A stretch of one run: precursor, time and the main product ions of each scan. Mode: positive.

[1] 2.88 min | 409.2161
strong (>30%): 247.084
medium (5-30%): 265.097 363.209 248.086 266.098 193.076 175.062 113.028 149.048 131.039

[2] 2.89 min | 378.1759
strong (>30%): 235.063 217.050 334.145 218.053
medium (5-30%): 335.147 376.177 305.145 248.071 208.038 129.000

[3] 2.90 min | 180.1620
strong (>30%): 163.133 107.070 154.075
medium (5-30%): 126.043 119.053 164.136 128.059 163.027 101.095 175.064

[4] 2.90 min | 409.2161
strong (>30%): 247.085 265.095
medium (5-30%): 363.203 193.074 113.027 219.098 249.086 131.039 248.089 175.064

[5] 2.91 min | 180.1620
strong (>30%): 163.134 107.070 154.075
medium (5-30%): 126.043 101.096 164.138 110.050 141.067 113.031 119.057

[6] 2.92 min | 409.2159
strong (>30%): 247.086 265.095
medium (5-30%): 248.090 113.028 175.063 149.049 129.026 201.079 193.073 363.209

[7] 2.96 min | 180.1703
strong (>30%): 163.133 107.071
medium (5-30%): 154.075 145.019 126.043 101.094 164.136 163.027 141.957 157.050

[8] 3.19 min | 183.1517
strong (>30%): 156.139
medium (5-30%): 183.150 157.142 141.963 81.925 97.968 181.120 97.993 139.983 145.103

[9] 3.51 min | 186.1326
strong (>30%): 145.106 97.990 157.139 95.870 179.951 121.068 148.960 163.113 95.973 128.947

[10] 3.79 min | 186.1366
strong (>30%): 145.104 127.092 163.115 163.942 99.065 178.990 181.125
medium (5-30%): 128.951 129.096 117.971

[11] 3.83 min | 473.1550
strong (>30%): 297.065 279.054
medium (5-30%): 298.068 197.012 179.002 160.989 315.078 243.020 215.021 223.075

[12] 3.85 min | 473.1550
strong (>30%): 297.065
medium (5-30%): 279.051 179.002 197.013 160.993 298.067 215.020 427.146 315.079 357.091

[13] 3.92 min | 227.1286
strong (>30%): 227.126
medium (5-30%): 145.934 163.938 186.958 184.966 203.057 175.001 204.970 225.039 101.950

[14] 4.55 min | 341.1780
strong (>30%): 240.233
medium (5-30%): 163.074 241.237 258.937 105.033 174.097 135.084 81.919 157.057
weak (<5%): 173.097

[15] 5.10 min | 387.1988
strong (>30%): 331.130 387.194
medium (5-30%): 332.134 385.290 175.012 284.255 231.076 194.971 347.177 385.217

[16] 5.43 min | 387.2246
strong (>30%): 191.106 237.148
medium (5-30%): 173.097 192.110 135.081 147.081 238.149 115.051 145.063 252.112

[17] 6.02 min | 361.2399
strong (>30%): 164.080 163.075 105.033 345.310 149.018 281.851 294.910 138.999 165.083 295.221

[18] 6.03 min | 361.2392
strong (>30%): 361.235
medium (5-30%): 163.075 299.162 339.139 181.121 253.897 164.080 320.752 106.037

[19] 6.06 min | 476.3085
strong (>30%): 191.108 135.080
medium (5-30%): 309.209 107.047 192.112 310.207 459.275 136.084 235.135 252.072

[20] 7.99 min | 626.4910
strong (>30%): 626.483
medium (5-30%): 343.326 107.969 381.232 387.357 177.114 351.996 239.155 581.461 371.231

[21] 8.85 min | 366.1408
strong (>30%): 366.141
medium (5-30%): 107.965 215.183 219.097 174.941 243.104 123.109 147.114 359.210

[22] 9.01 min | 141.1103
strong (>30%): 141.113 112.087
medium (5-30%): 110.083
weak (<5%): 113.089

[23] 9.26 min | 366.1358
strong (>30%): 366.138
medium (5-30%): 320.005 243.097

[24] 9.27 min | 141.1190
strong (>30%): 112.088
medium (5-30%): 113.120 99.069 98.076 138.980 139.121

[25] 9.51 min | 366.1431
strong (>30%): 366.143
medium (5-30%): 243.110 151.101 177.106 107.965 207.174 86.112

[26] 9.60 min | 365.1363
strong (>30%): 365.136
medium (5-30%): 243.107 158.962 184.889 164.078 226.954
weak (<5%): 97.102 107.963 141.911 155.004

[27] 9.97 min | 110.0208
strong (>30%): 99.014 90.006 89.941
medium (5-30%): 98.015 91.010 91.924 95.953 100.013 101.009

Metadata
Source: Homo sapiens
MS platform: maXis
Study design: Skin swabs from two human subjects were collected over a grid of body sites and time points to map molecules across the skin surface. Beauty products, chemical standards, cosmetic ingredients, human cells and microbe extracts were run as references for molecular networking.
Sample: material: skin swab
Title: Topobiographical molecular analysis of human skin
